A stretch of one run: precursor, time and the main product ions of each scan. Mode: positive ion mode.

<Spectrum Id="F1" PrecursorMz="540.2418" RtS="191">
<mz>163.0453 167.1089 177.0867 178.0899 179.0887 181.0575 189.0892 195.1009 199.0610 221.1164 227.0742 227.1072 285.1075 331.1541 345.1526 498.4906 507.4831 510.0166</mz>
<intensity>27 30 100 33 28 50 31 31 27 65 28 30 59 90 35 31 28 47</intensity>
</Spectrum>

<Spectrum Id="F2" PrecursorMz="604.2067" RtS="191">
<mz>177.0090 181.0494 185.0379 212.0418 239.1349 245.1267 257.1062 269.1138 279.0194 279.1523 332.1201 343.1697 345.9373 365.1311 375.2130 458.1591 566.2828 604.2081</mz>
<intensity>72 80 73 69 83 77 73 79 75 97 80 86 82 66 69 76 90 100</intensity>
</Spectrum>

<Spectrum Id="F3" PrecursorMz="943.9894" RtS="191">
<mz>177.0884 177.1095 297.1260 299.1065 339.0356 342.9856 347.1808 351.0884 364.1783 390.0592 545.8959 579.1228 579.3716 614.0750 687.0983 833.7386 895.1409 943.9946</mz>
<intensity>19 20 18 17 19 19 23 20 24 24 18 23 17 18 22 18 17 100</intensity>
</Spectrum>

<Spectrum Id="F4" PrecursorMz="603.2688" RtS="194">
<mz>133.0539 161.0487 181.0923 194.0889 209.0593 223.1195 240.9307 243.2784 245.0658 263.0716 267.1543 313.1051 321.1090 407.1328 415.1657 417.1739 525.0629 595.1053</mz>
<intensity>33 33 32 33 38 33 33 47 31 100 34 37 30 31 55 42 33 31</intensity>
</Spectrum>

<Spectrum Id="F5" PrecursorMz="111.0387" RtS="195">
<mz>79.0183 99.0104 100.1233 108.0169</mz>
<intensity>100 78 54 77</intensity>
</Spectrum>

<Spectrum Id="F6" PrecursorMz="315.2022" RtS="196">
<mz>107.0484 123.0100 134.0693 147.0861 149.0594 157.1222 168.1540 177.0900 184.1063 216.1104 229.1431 237.1669 253.0804 254.1885 255.1768 255.2101 281.1922 296.8795</mz>
<intensity>80 40 38 49 58 50 45 39 38 39 41 49 44 43 100 53 41 54</intensity>
</Spectrum>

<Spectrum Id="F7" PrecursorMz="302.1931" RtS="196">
<mz>107.0829 111.1130 123.0783 139.1155 142.0903 153.0818 159.1145 161.0588 183.1042 200.1369 209.1149 231.1395 249.1429 267.1530 268.1609 283.1859 285.2034 287.2314</mz>
<intensity>54 55 36 52 38 48 35 52 36 42 41 35 35 100 55 40 35 52</intensity>
</Spectrum>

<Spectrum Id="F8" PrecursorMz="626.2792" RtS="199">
<mz>99.0776 121.9385 139.0545 213.0824 223.0749 227.0533 279.1341 291.0273 297.1497 315.1683 339.1492 357.1638 381.2638 403.0735 419.1331 419.9149 455.2126 499.1833</mz>
<intensity>56 100 69 54 57 47 53 60 77 49 46 62 77 52 47 45 49 48</intensity>
</Spectrum>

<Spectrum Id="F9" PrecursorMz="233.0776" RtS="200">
<mz>100.9883 109.8572 125.0934 136.1443 153.0916 169.0884 177.0937 215.0777</mz>
<intensity>67 57 62 90 100 56 81 68</intensity>
</Spectrum>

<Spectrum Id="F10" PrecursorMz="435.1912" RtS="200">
<mz>107.0492 108.0519 121.0370 123.0408 133.0607 134.0693 139.0483 139.0733 140.0502 165.0645 188.1227 231.2906 263.0887 328.1938 375.1747 380.6973 415.0366 435.1910</mz>
<intensity>38 24 23 12 19 14 55 13 12 13 12 14 18 16 16 15 15 100</intensity>
</Spectrum>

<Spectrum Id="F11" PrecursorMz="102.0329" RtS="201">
<mz>88.0226 88.0916 97.0284 98.3409 99.5318</mz>
<intensity>100 6 25 12 25</intensity>
</Spectrum>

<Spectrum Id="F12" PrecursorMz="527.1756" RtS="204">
<mz>128.0276 142.0287 153.0557 181.0489 185.0790 186.0887 199.0582 199.1313 205.1172 226.0719 231.0639 256.0141 265.0723 325.0901 355.1117 388.9295 501.7673 525.2860</mz>
<intensity>13 18 13 100 12 14 25 16 13 12 12 12 16 12 12 13 12 12</intensity>
</Spectrum>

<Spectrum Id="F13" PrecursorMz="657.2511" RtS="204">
<mz>181.0513 199.0576 211.1426 221.0930 297.0473 297.1398 325.0968 327.0676 343.1047 344.1100 356.0602 376.1996 499.0413 590.2075 609.2864 621.2192 639.3254 640.2557</mz>
<intensity>100 47 55 68 42 50 43 50 70 46 45 43 47 42 41 40 49 41</intensity>
</Spectrum>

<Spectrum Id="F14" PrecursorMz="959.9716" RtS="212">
<mz>141.0732 162.0873 177.0833 268.0780 278.2068 293.1374 306.0747 368.2073 383.1490 474.0016 574.0492 628.3651 631.2237 638.2355 762.9822 910.6428 958.0211 959.9777</mz>
<intensity>38 43 40 45 32 31 31 43 39 31 32 43 32 33 40 40 44 100</intensity>
</Spectrum>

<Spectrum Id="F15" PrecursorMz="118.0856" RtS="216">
<mz>99.0420 118.0860</mz>
<intensity>20 100</intensity>
</Spectrum>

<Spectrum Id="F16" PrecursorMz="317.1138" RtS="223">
<mz>97.0383 98.9788 107.0480 116.0365 149.0571 149.0844 151.0937 170.0594 225.0242 237.0230 247.0230 249.0236 255.1817 257.0460 260.0892 282.1734 293.0932 308.8740</mz>
<intensity>69 90 75 93 75 78 81 99 90 79 68 61 65 74 97 100 81 90</intensity>
</Spectrum>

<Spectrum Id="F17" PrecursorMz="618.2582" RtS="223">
<mz>175.0049 225.1226 234.1141 270.0706 295.1354 297.1127 301.0388 307.1539 312.1914 331.1178 335.1043 338.1910 518.0942 530.6721 590.8989 614.7361 615.7272 618.2611</mz>
<intensity>36 38 33 42 28 39 31 30 47 36 33 34 34 28 31 28 31 100</intensity>
</Spectrum>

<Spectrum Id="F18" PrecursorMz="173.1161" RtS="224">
<mz>85.0289 93.0730 113.0957 114.1002 119.0821 128.0705 138.0999 145.0608 155.1005</mz>
<intensity>68 69 67 77 100 57 75 64 54</intensity>
</Spectrum>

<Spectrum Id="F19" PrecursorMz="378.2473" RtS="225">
<mz>77.9212 109.0628 111.0817 113.0536 173.1479 209.1199 217.1383 225.1554 225.1793 227.0296 227.1824 293.2567 311.1752 317.2098 319.1317 333.2011 343.2255 344.1985</mz>
<intensity>54 48 100 32 40 53 42 41 31 57 29 30 38 41 26 30 38 32</intensity>
</Spectrum>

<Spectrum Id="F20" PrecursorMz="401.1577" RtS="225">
<mz>114.0874 121.0927 165.0927 168.0664 181.0442 207.0664 245.1347 247.0963 260.0890 325.1041 330.1129 350.1990 351.1201 363.1247 365.1945 367.2161 384.1516 399.2070</mz>
<intensity>45 53 58 46 55 62 45 57 45 57 100 52 52 48 56 48 59 54</intensity>
</Spectrum>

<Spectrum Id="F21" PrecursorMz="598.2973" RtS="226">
<mz>95.0510 184.0729 185.0841 191.0708 198.9995 203.0667 230.9462 245.1487 291.1021 351.1185 365.1694 450.6731 483.0904 567.1398 570.5251 577.6794 581.2014 598.2949</mz>
<intensity>31 100 30 35 33 25 25 32 25 26 31 26 25 26 26 25 25 83</intensity>
</Spectrum>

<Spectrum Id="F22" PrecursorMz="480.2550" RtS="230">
<mz>97.0616 107.0502 133.0867 177.1041 178.9981 189.1300 199.1208 243.1634 249.1517 259.1277 269.8642 283.1694 283.2089 284.1688 316.8658 353.2138 427.2709 447.2816</mz>
<intensity>32 50 24 20 19 19 19 23 20 19 22 100 20 32 21 20 21 23</intensity>
</Spectrum>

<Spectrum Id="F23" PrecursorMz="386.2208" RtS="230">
<mz>95.0858 117.0900 127.0419 139.0802 189.1245 221.0986 221.1194 238.9688 251.1672 291.1525 308.9083 329.1378 340.1050 351.1739 369.1227 369.2946 384.2114 386.2264</mz>
<intensity>76 76 72 94 90 100 81 76 90 93 66 67 76 66 73 90 82 87</intensity>
</Spectrum>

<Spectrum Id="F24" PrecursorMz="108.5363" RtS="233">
<mz>86.5053 86.9997 96.0092 98.5100</mz>
<intensity>45 33 45 100</intensity>
</Spectrum>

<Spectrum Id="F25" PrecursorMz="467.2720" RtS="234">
<mz>121.0424 125.0913 139.0485 169.0497 197.1306 211.0964 233.1477 249.1426 265.1306 281.1189 299.1995 421.0768 423.2989 432.2291 435.1892 449.2182 465.2406 467.2696</mz>
<intensity>29 22 26 23 23 25 24 22 40 28 22 22 22 27 24 27 41 100</intensity>
</Spectrum>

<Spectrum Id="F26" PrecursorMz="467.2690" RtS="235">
<mz>117.0924 121.0380 139.0486 177.0541 207.1008 223.0275 225.1493 273.0187 277.1103 318.2088 338.1068 347.8778 349.1210 396.8300 396.9369 429.2050 441.2067 467.2751</mz>
<intensity>53 48 47 32 36 44 43 34 42 34 47 34 50 37 48 33 32 100</intensity>
</Spectrum>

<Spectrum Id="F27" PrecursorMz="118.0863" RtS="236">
<mz>100.0238 118.0856</mz>
<intensity>18 100</intensity>
</Spectrum>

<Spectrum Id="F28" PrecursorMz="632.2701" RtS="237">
<mz>151.0424 163.0100 165.0903 177.1125 191.0699 192.0809 209.0797 238.0974 299.1517 341.1148 345.0917 378.2349 387.1560 393.1757 417.1484 418.1616 435.2603 451.2730</mz>
<intensity>60 63 59 47 100 50 60 60 50 58 44 51 52 55 98 55 48 45</intensity>
</Spectrum>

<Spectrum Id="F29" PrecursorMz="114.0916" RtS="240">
<mz>92.0402 114.0927</mz>
<intensity>38 100</intensity>
</Spectrum>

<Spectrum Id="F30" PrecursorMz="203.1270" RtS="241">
<mz>83.0842 91.0548 111.0712 111.0963 115.0811 116.9762 129.0848 139.0769 141.0897 143.0659 143.1206 144.0950 157.0856 157.1219 169.1221 180.0211 187.1316 203.1251</mz>
<intensity>27 19 15 15 25 18 22 16 23 18 23 25 28 21 24 17 23 100</intensity>
</Spectrum>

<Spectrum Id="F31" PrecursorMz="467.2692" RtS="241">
<mz>85.0674 102.0660 122.1011 139.0546 150.1323 167.1013 249.0329 251.1564 253.7545 266.1610 286.9922 291.1597 339.2226 417.2064 425.1538 449.2635 456.7240 467.2731</mz>
<intensity>57 36 42 38 48 41 34 46 34 49 38 33 34 51 35 36 53 100</intensity>
</Spectrum>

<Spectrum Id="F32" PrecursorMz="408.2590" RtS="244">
<mz>95.0491 97.1049 107.0953 111.0796 143.0803 157.0907 171.0953 179.0623 203.1245 213.1233 223.1345 236.1076 355.2060 373.2171 374.2322 382.6979 384.6605 384.9178</mz>
<intensity>35 42 35 26 25 28 25 25 24 29 26 29 43 100 34 25 25 30</intensity>
</Spectrum>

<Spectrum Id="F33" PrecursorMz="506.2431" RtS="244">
<mz>122.0704 133.0654 145.0512 162.0621 166.0879 168.1154 183.0936 209.1471 213.1262 218.0679 243.1515 245.1488 249.0424 309.1509 310.1540 317.0044 472.2678 503.3008</mz>
<intensity>32 27 23 24 29 25 29 26 25 27 27 24 25 100 39 23 24 27</intensity>
</Spectrum>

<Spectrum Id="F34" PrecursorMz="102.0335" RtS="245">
<mz>88.0210 90.0598 97.0265</mz>
<intensity>100 14 70</intensity>
</Spectrum>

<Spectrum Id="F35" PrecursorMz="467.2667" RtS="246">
<mz>105.0723 150.0788 169.1092 175.0337 177.1335 184.0740 186.0888 227.0055 291.1869 291.2378 321.2053 333.1792 433.2631 449.2586 465.1019 465.2299 465.2633 467.2613</mz>
<intensity>33 36 29 34 32 32 33 34 28 30 30 34 29 36 36 31 74 100</intensity>
</Spectrum>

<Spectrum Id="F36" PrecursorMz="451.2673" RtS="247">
<mz>121.0599 121.1080 127.0757 134.0832 147.1151 181.0950 189.1043 207.0579 238.0543 277.0111 291.1956 351.2117 361.2256 366.2416 394.2444 403.1996 449.2474 451.2632</mz>
<intensity>43 43 41 43 42 42 43 40 41 43 40 45 40 54 47 45 49 100</intensity>
</Spectrum>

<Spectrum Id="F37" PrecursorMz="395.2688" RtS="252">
<mz>107.0519 118.0873 148.0326 151.0690 157.0972 163.1113 165.0976 200.0608 205.1427 207.1349 209.1195 280.1995 310.1570 352.0687 363.2115 379.2479 380.2512 393.2262</mz>
<intensity>19 100 13 14 14 20 12 18 14 17 13 13 12 13 14 13 19 12</intensity>
</Spectrum>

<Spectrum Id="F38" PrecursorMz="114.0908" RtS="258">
<mz>84.0784 114.0912</mz>
<intensity>16 100</intensity>
</Spectrum>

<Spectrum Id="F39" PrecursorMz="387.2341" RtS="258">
<mz>96.0577 97.0990 107.0809 117.0710 125.0964 129.0533 153.0893 165.1286 191.1370 193.0491 195.0763 214.9323 251.1457 268.9903 296.2396 333.2483 353.2490 387.2373</mz>
<intensity>46 79 41 61 100 55 46 58 60 50 61 48 61 47 45 63 52 44</intensity>
</Spectrum>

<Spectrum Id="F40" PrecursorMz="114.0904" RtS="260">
<mz>75.4578 114.0901</mz>
<intensity>5 100</intensity>
</Spectrum>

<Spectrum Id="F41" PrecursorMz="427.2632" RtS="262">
<mz>95.0510 149.0940 233.1264 237.1777 243.0490 255.2132 255.9187 269.1269 284.9247 288.2734 288.9184 331.2441 350.9284 375.2209 395.7257 410.2755 425.2078 427.2618</mz>
<intensity>17 17 18 17 24 19 20 19 17 17 21 27 25 18 18 18 27 100</intensity>
</Spectrum>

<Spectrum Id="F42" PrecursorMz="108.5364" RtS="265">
<mz>98.5091</mz>
<intensity>100</intensity>
</Spectrum>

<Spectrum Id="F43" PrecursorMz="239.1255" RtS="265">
<mz>163.0811 165.0875 171.1263 222.1139 223.1283 229.1791 235.0699 239.1246</mz>
<intensity>8 13 7 7 9 6 11 100</intensity>
</Spectrum>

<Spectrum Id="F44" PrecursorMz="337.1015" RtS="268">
<mz>136.0748 201.0970 211.1340 219.0993 229.1491 279.9269 293.1611 295.1386 319.3161 321.1054 335.1851 335.2397 337.0985</mz>
<intensity>30 40 18 18 21 9 15 22 34 22 14 24 100</intensity>
</Spectrum>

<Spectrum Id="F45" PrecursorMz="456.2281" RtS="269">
<mz>163.0759 183.1259 184.0768 202.1105 229.0890 231.1215 233.0598 248.1460 283.1727 285.1297 329.0230 339.2484 367.1477 418.2681 437.3445 453.7679 454.1830 456.2281</mz>
<intensity>44 49 53 55 56 45 41 41 57 65 75 44 57 45 49 70 55 100</intensity>
</Spectrum>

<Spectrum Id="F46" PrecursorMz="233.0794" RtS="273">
<mz>84.9575 134.0625 151.9428 188.9309 208.8928 215.1567 217.0768 233.0778</mz>
<intensity>30 51 45 47 41 30 38 100</intensity>
</Spectrum>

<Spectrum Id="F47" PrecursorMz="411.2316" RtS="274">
<mz>117.0688 117.0946 140.0598 145.0871 167.0963 215.0722 236.9178 312.0159 319.1956 327.0967 351.8380 379.2445 381.0974 391.2071 392.1199 395.7182 409.2441 411.2354</mz>
<intensity>41 50 60 40 39 37 38 65 40 38 43 46 61 41 45 38 68 100</intensity>
</Spectrum>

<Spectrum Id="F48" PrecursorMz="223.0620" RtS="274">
<mz>95.0859 109.9886 113.0641 133.0769 152.0555 159.9658 167.0731 177.9600 182.9833 183.1043 195.1622 205.9495 206.9750 207.0379 210.1560 211.0821 212.1115 223.0648</mz>
<intensity>30 30 26 13 35 28 32 24 27 28 30 34 33 36 12 3 45 100</intensity>
</Spectrum>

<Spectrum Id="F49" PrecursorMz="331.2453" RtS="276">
<mz>93.0652 95.0897 105.0274 105.0681 123.0827 137.1342 149.0585 185.1164 195.1371 203.1200 205.1256 231.1485 231.2029 265.1434 278.2141 294.2102 295.2239 306.1057</mz>
<intensity>24 20 24 42 21 21 58 35 22 22 23 27 20 32 34 21 100 30</intensity>
</Spectrum>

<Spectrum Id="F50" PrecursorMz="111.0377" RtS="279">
<mz>79.0183 86.9905 87.0035 88.0183 89.0233 96.0081 97.0030 99.0153 100.0278 101.1343</mz>
<intensity>93 82 84 100 87 85 63 76 71 34</intensity>
</Spectrum>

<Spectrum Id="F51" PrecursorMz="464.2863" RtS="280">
<mz>95.0879 123.0453 151.1107 163.0683 193.1209 231.1155 233.1448 239.1230 245.1342 259.1502 265.0984 265.1437 267.2162 288.8747 411.2357 412.9136 427.2120 429.2433</mz>
<intensity>45 38 40 51 48 41 46 40 57 100 39 57 41 41 60 42 52 86</intensity>
</Spectrum>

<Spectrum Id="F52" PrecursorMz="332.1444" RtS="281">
<mz>105.0295 113.0937 145.0463 149.0598 200.1425 201.1140 206.0807 241.1746 261.1866 264.0894 270.8747 279.2156 279.2422 290.0211 295.2206 316.1271 319.1492 321.1376</mz>
<intensity>24 21 23 100 20 23 18 30 18 27 21 19 17 19 22 24 23 17</intensity>
</Spectrum>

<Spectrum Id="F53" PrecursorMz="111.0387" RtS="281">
<mz>86.9998 88.0226 88.0581 93.0672 96.0070 99.0152 100.0277 100.0954 100.1312 102.0339 111.0351</mz>
<intensity>96 100 19 25 64 69 39 11 37 44 49</intensity>
</Spectrum>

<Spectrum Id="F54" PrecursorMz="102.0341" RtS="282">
<mz>88.0208 90.5245 99.5293</mz>
<intensity>100 59 56</intensity>
</Spectrum>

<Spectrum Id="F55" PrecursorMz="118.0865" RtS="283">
<mz>100.0258 118.0852</mz>
<intensity>28 100</intensity>
</Spectrum>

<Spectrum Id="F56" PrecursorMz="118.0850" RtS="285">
<mz>117.8422 118.0866 118.2008</mz>
<intensity>3 100 3</intensity>
</Spectrum>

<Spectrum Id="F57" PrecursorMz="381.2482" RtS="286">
<mz>99.0441 120.0494 142.0289 159.0019 173.1218 210.1359 249.1461 266.8915 271.2251 280.0803 302.9251 319.2135 336.1907 345.1729 345.2727 374.9866 379.2098 379.2408</mz>
<intensity>84 81 68 89 57 79 62 98 37 75 56 57 79 100 81 27 57 86</intensity>
</Spectrum>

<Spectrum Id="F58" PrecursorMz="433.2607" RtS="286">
<mz>113.0621 126.0515 140.0622 217.1384 224.1305 226.0782 230.1555 240.2295 307.2699 335.1818 352.2186 354.2361 365.2766 366.2691 388.1071 397.2502 415.2641 431.3291</mz>
<intensity>38 41 60 38 40 52 50 37 37 39 69 48 100 55 46 40 38 39</intensity>
</Spectrum>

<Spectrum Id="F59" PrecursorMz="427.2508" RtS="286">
<mz>107.0892 123.0344 171.0980 200.8831 209.1544 237.1413 241.2273 269.1762 355.2583 362.7577 372.2698 395.2834 399.2520 400.2410 413.1804 422.2530 425.2498 427.2516</mz>
<intensity>49 49 47 62 41 45 48 48 44 44 43 48 78 54 49 52 52 100</intensity>
</Spectrum>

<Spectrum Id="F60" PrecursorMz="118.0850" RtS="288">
<mz>82.3141 118.0859</mz>
<intensity>30 100</intensity>
</Spectrum>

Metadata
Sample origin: Homo sapiens
Acquired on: maXis
This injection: treatment: personal products before study; material: skin swab, Foot; method: C18 positive ESI, maXis Q-TOF; time: week 0.5; clinical group: healthy
Data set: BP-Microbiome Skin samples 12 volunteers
